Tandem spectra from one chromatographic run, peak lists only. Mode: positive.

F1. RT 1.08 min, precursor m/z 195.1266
m/e | norm. int.
87.0443 | 0.201
88.9674 | 0.209
89.0592 | 1.000
107.0712 | 0.217
120.0410 | 0.221
128.0195 | 0.221
130.9700 | 0.306
133.0856 | 0.570
133.1109 | 0.453
134.0885 | 0.201
150.0394 | 0.217
150.0930 | 0.205
153.9405 | 0.198
158.0067 | 0.267
159.0391 | 0.190
166.0775 | 0.229
170.0533 | 0.221
170.1104 | 0.201
177.1142 | 0.225
178.0876 | 0.229
179.1142 | 0.271
189.0582 | 0.201

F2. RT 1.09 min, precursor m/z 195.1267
m/e | norm. int.
84.0422 | 0.035
89.0593 | 0.236
89.0875 | 0.048
107.0303 | 0.040
107.0694 | 0.078
107.0838 | 0.041
133.0862 | 0.267
137.0568 | 0.034
151.0399 | 0.047
151.0931 | 0.060
153.0306 | 0.033
153.9502 | 0.035
154.9668 | 0.037
154.9941 | 0.040
163.0495 | 0.035
169.0115 | 0.035
175.0542 | 0.034
177.1122 | 0.067
179.0315 | 0.039
185.0244 | 0.048
187.0494 | 0.041
195.1240 | 1.000

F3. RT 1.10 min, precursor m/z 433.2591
m/e | norm. int.
176.0324 | 0.106
177.0558 | 0.080
205.1258 | 0.088
208.1123 | 0.093
211.0569 | 0.089
217.1077 | 0.075
218.1176 | 0.078
228.1198 | 1.000
229.1201 | 0.208
239.9938 | 0.084
250.1122 | 0.081
269.0594 | 0.083
281.0999 | 0.096
285.1048 | 0.086
286.1037 | 0.084
298.0860 | 0.086
299.1108 | 0.081
305.0603 | 0.083
305.2167 | 0.089
344.0662 | 0.068
375.1145 | 0.080
394.0497 | 0.099

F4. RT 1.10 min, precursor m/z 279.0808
m/e | norm. int.
115.9661 | 0.266
135.1029 | 0.266
145.0185 | 0.275
157.0175 | 0.248
173.0325 | 0.293
187.0413 | 0.239
189.0445 | 0.496
191.0621 | 0.248
193.0198 | 0.230
199.0882 | 0.257
204.1578 | 0.252
209.0378 | 0.279
214.0920 | 0.252
215.1429 | 0.252
219.0569 | 0.302
221.0579 | 0.288
233.0720 | 1.000
236.1493 | 0.234
246.0591 | 0.329
247.8919 | 0.239
251.0785 | 0.919
257.0270 | 0.261

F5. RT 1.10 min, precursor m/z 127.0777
m/e | norm. int.
81.0774 | 0.522
84.9599 | 0.361
97.9892 | 0.234
99.0064 | 0.224
99.0815 | 0.737
105.0403 | 0.346
110.0092 | 0.298
114.0429 | 0.278
117.0445 | 0.410
124.0359 | 0.346
125.0286 | 0.302
127.0753 | 1.000

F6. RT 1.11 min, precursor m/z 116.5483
m/e | norm. int.
96.0298 | 1.000
97.9852 | 0.849
98.9712 | 0.795
105.0363 | 0.932
113.0359 | 0.918

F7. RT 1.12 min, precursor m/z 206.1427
m/e | norm. int.
76.0740 | 0.075
97.0614 | 0.082
102.0556 | 0.075
103.0751 | 0.073
109.0658 | 0.080
109.1032 | 0.084
123.0823 | 0.071
127.0753 | 0.088
128.9803 | 0.095
130.0290 | 0.068
132.0360 | 0.088
143.9684 | 0.092
165.8337 | 0.082
170.1154 | 0.057
171.1214 | 0.081
175.0593 | 0.084
187.0275 | 0.064
187.0983 | 0.077
187.9350 | 0.073
188.1300 | 0.130
195.0455 | 0.095
206.1400 | 1.000

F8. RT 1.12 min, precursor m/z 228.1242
m/e | norm. int.
99.9969 | 0.173
126.0454 | 0.218
129.9768 | 0.209
141.9553 | 0.155
151.0036 | 0.155
157.0523 | 0.161
160.9874 | 0.191
163.9604 | 0.155
179.0474 | 0.215
183.0103 | 0.167
185.9896 | 0.185
186.9585 | 0.185
187.0283 | 0.155
187.1228 | 0.182
189.0936 | 0.218
190.0636 | 0.182
192.0139 | 0.182
193.0854 | 0.185
196.0919 | 0.158
205.0059 | 0.209
208.0089 | 0.233
228.1227 | 1.000

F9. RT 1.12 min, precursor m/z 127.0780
m/e | norm. int.
80.0174 | 0.314
81.0712 | 0.397
81.1088 | 0.077
84.9607 | 0.294
94.0133 | 0.294
96.0338 | 0.340
99.0810 | 0.583
99.0938 | 0.371
103.0186 | 0.351
105.0381 | 0.289
109.0658 | 0.742
115.0357 | 0.268
115.9661 | 0.242
117.0078 | 0.366
117.0595 | 0.046
127.0762 | 1.000

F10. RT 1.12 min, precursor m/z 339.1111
m/e | norm. int.
123.0801 | 0.208
128.0801 | 0.208
137.0264 | 0.197
181.0877 | 0.167
183.0884 | 0.273
197.0965 | 0.178
205.9988 | 0.170
209.0809 | 0.178
221.0193 | 0.193
233.0642 | 0.167
237.0828 | 0.246
244.0744 | 0.186
247.2404 | 0.189
247.9356 | 0.197
249.9767 | 0.205
250.0963 | 0.174
254.0872 | 0.182
263.0603 | 0.451
279.0781 | 0.189
299.0280 | 0.224
303.9835 | 0.174
339.1082 | 1.000

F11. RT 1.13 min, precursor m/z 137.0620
m/e | norm. int.
81.0336 | 0.341
97.9970 | 0.353
100.0248 | 0.318
105.0362 | 0.300
122.0336 | 0.329
126.0007 | 0.347
126.0438 | 0.677
126.0632 | 0.282
135.0482 | 0.294
137.0605 | 1.000

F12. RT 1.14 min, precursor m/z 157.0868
m/e | norm. int.
82.9800 | 0.045
85.0633 | 0.032
93.0356 | 0.051
94.0384 | 0.023
97.9943 | 0.034
112.0878 | 0.043
115.9631 | 0.043
123.0868 | 0.040
125.0019 | 0.036
126.0499 | 0.033
137.0244 | 0.239
138.0266 | 0.040
139.0209 | 0.146
144.0186 | 0.064
147.0250 | 0.063
149.0147 | 0.020
149.0876 | 0.029
154.0391 | 0.056
155.0263 | 0.034
157.0848 | 1.000

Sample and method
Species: Homo sapiens
Mass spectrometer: maXis
Sample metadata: method: maXis Impact, ESI positive; material: phone surface swab; time: 4 months after first collection (Time2); extract: ethanol-water (1:1)
Dataset: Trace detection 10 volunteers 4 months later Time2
